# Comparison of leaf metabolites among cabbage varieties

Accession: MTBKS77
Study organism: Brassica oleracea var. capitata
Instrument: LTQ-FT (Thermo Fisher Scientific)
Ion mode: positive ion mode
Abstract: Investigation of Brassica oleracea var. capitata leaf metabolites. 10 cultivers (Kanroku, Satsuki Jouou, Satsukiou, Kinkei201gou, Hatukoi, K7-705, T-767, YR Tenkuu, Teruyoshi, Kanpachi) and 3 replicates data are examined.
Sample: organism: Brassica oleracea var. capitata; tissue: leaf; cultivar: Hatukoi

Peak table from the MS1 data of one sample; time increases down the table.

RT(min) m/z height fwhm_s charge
4.14 608.275 1.3e4 13 -
4.14 1119.695 9.9e3 13 -
4.14 1218.524 9.0e3 23 -
4.14 308.977 8.1e3 10 -
4.14 1103.642 7.7e3 10 -
4.14 829.892 7.7e3 10 -
4.14 1125.548 7.5e3 39 -
4.14 1102.772 7.2e3 12 -
4.14 1102.557 7.1e3 13 -
4.17 834.912 2.5e4 17 -
4.17 657.266 2.1e4 19 -
4.17 609.220 1.2e4 28 -
4.17 1361.214 1.0e4 12 -
4.39 1360.764 5.3e4 6 2
4.39 1114.555 4.2e4 13 2
4.39 641.271 4.0e4 12 -
4.39 235.176 3.1e4 8 -
4.39 570.326 3.0e4 24 -
4.39 609.229 2.9e4 9 -
4.39 609.314 2.6e4 13 -
4.39 811.901 2.5e4 8 -
4.39 269.948 2.3e4 6 -
4.39 309.986 2.3e4 12 -
4.39 608.275 2.2e4 6 -
4.39 1102.636 2.2e4 27 -
4.39 497.748 1.5e4 10 -
4.39 1080.222 1.5e4 8 3
4.39 1217.520 1.4e4 23 -
4.39 810.980 1.3e4 9 -
4.39 1369.765 1.3e4 8 -
4.39 829.391 1.2e4 9 -
4.39 1115.022 1.2e4 13 2
4.39 1217.473 1.1e4 15 -
4.39 822.409 1.0e4 8 -
4.39 1081.224 9.9e3 35 -
4.39 381.036 9.4e3 32 -
4.39 1101.554 8.7e3 11 -
4.39 1336.877 8.7e3 98 -
4.39 1118.767 8.5e3 15 -
4.39 235.173 8.0e3 13 -
4.39 1123.054 7.9e3 40 -
4.39 1118.654 7.1e3 8 -
4.47 1080.890 1.4e4 16 -
4.47 812.920 1.4e4 8 -
4.47 829.896 1.0e4 9 -
4.47 308.978 9.8e3 13 -
4.47 309.983 7.9e3 12 -
4.47 810.804 7.7e3 12 -
4.50 818.399 2.0e4 7 2
4.50 377.043 1.8e4 9 -
4.50 570.831 1.0e4 10 -
4.54 540.611 4.9e4 9 -
4.54 311.992 3.2e4 9 -
4.54 1101.617 2.4e4 25 -
4.54 818.368 1.7e4 12 2
4.54 376.029 1.7e4 21 -
4.54 1116.057 1.4e4 16 -
4.54 269.947 1.3e4 7 -
4.54 611.263 1.3e4 7 -
4.54 1101.773 1.2e4 9 -
4.54 265.952 1.2e4 19 -
4.54 267.945 1.1e4 10 -
4.54 312.000 1.1e4 15 -
4.54 625.256 7.1e3 15 -
4.67 1080.891 9.0e3 9 -
4.72 1360.763 4.6e4 10 -
4.72 380.032 4.5e4 10 -
4.72 1119.727 4.3e4 12 -
4.72 641.271 3.8e4 10 -
4.72 834.409 3.6e4 21 1
4.72 1101.633 2.8e4 14 1
4.72 307.989 2.6e4 9 -
4.72 612.289 2.5e4 10 -
4.72 818.397 2.2e4 7 -
4.72 269.948 1.9e4 10 -
4.72 609.229 1.5e4 14 -
4.72 267.949 1.4e4 12 -
4.72 1495.807 1.3e4 34 -
4.72 829.390 1.2e4 12 -
4.72 1220.568 1.1e4 9 -
4.72 1101.557 1.1e4 15 -
4.72 609.221 1.0e4 12 -
4.72 812.920 9.8e3 9 -
4.72 658.270 9.0e3 7 -
4.72 1118.655 8.7e3 12 -
4.98 311.995 5.2e4 8 -
5.12 818.916 5.9e4 9 -
5.12 810.339 3.8e4 9 2
5.12 235.183 3.4e4 6 1
5.12 377.042 1.6e4 19 -
5.12 269.948 1.4e4 9 -
5.12 829.393 1.3e4 11 2
5.12 309.986 1.1e4 11 -
5.12 378.040 1.0e4 10 -
5.12 608.275 9.4e3 11 -
5.14 540.613 5.3e4 11 3
5.17 310.003 2.4e4 7 -
5.17 818.898 1.7e4 7 -
5.17 570.827 1.5e4 14 -
5.17 811.877 1.4e4 9 -
5.17 611.300 1.2e4 11 -
5.17 267.949 1.1e4 6 -
5.17 818.369 1.0e4 7 -
5.17 611.262 1.0e4 11 -
5.17 236.180 9.2e3 9 -
5.17 267.945 7.9e3 9 -
5.17 310.994 7.7e3 9 -
5.17 265.952 7.5e3 7 -
5.21 267.952 1.3e4 12 -
5.29 1123.720 2.0e4 33 -
5.29 307.989 1.1e4 11 -
5.32 540.946 4.6e4 6 3
5.32 810.456 3.9e4 10 2
5.32 1101.633 3.1e4 10 1
5.32 269.948 2.2e4 6 -
5.32 377.041 2.1e4 12 -
5.32 834.409 2.0e4 15 1
5.32 609.230 1.9e4 8 -
5.32 829.391 1.2e4 14 -
5.32 1101.772 1.2e4 17 1
5.32 810.476 1.0e4 10 2
5.32 308.977 9.9e3 14 -
5.32 1217.473 7.8e3 11 1
5.32 1115.026 7.3e3 10 -
5.35 1118.724 5.9e4 15 1
5.35 311.992 2.2e4 15 -
5.35 311.988 1.4e4 10 -
5.35 376.028 1.3e4 10 -
5.35 1102.617 1.3e4 15 -
5.35 1495.808 1.2e4 14 -
5.35 223.472 9.1e3 8 -
5.37 235.183 5.2e4 7 -
5.37 1360.765 5.1e4 12 2
5.37 1114.556 4.0e4 14 2
5.37 834.911 3.5e4 9 -
5.37 641.272 2.8e4 14 -
5.37 534.938 2.4e4 17 -
5.37 570.326 1.8e4 10 -
5.37 579.271 1.7e4 10 -
5.37 657.266 1.5e4 15 -
5.37 1081.226 1.2e4 9 -
5.37 376.043 1.1e4 21 -
5.37 1080.221 1.0e4 7 3
5.37 1217.520 9.6e3 10 1
5.37 306.981 9.3e3 12 -
5.37 1361.214 7.2e3 14 2
5.47 236.184 4.2e4 11 -
5.47 818.369 9.3e3 17 -
5.49 311.003 1.8e4 14 -
5.67 1080.556 4.3e4 11 -
5.67 376.029 3.7e4 10 -
5.67 376.034 3.6e4 16 -
5.67 1495.794 3.0e4 16 -
5.67 310.994 2.8e4 14 -
5.67 267.949 2.5e4 9 -
5.67 1124.609 2.4e4 48 -
5.67 267.945 2.3e4 10 -
5.67 378.025 2.0e4 14 -
5.67 826.912 2.0e4 8 -
5.67 611.242 1.5e4 13 -
5.67 1118.690 1.4e4 14 -
5.67 1125.731 1.3e4 17 -
5.70 311.992 5.9e4 7 -
5.70 534.937 3.7e4 11 -
5.70 570.324 3.5e4 7 -
5.70 626.345 3.3e4 12 -
5.70 818.397 3.0e4 18 2
5.70 579.269 2.7e4 7 -
5.70 555.308 1.8e4 8 -
5.70 834.390 1.7e4 14 -
5.70 309.986 1.7e4 7 -
5.72 641.271 5.4e4 11 -
5.72 834.409 5.2e4 11 2
5.72 1102.622 3.2e4 21 -
5.72 269.948 3.1e4 14 -
5.72 1081.222 2.0e4 12 -
5.72 265.948 1.8e4 8 -
5.72 818.953 1.1e4 10 -
5.72 1233.552 9.0e3 13 -
5.75 1114.554 5.6e4 10 2
5.75 1101.633 4.9e4 22 -
5.75 497.747 3.7e4 7 -
5.75 657.266 3.5e4 14 -
5.75 608.274 2.7e4 11 -
5.75 1116.061 2.5e4 14 -
5.75 1123.721 2.5e4 29 -
5.75 609.219 1.9e4 14 -
5.75 1101.556 1.3e4 19 -
5.75 818.436 1.3e4 18 2
5.75 613.277 9.8e3 13 -
5.75 235.173 7.9e3 14 -
5.77 535.272 2.6e4 8 -
5.77 1080.890 2.5e4 14 -
5.77 821.910 1.9e4 20 -
5.77 376.043 1.7e4 22 -
5.77 1369.260 1.7e4 13 -
5.77 306.980 1.5e4 14 -
5.77 829.392 1.3e4 14 -
5.77 1217.476 1.0e4 14 -
5.79 818.875 2.0e4 7 -
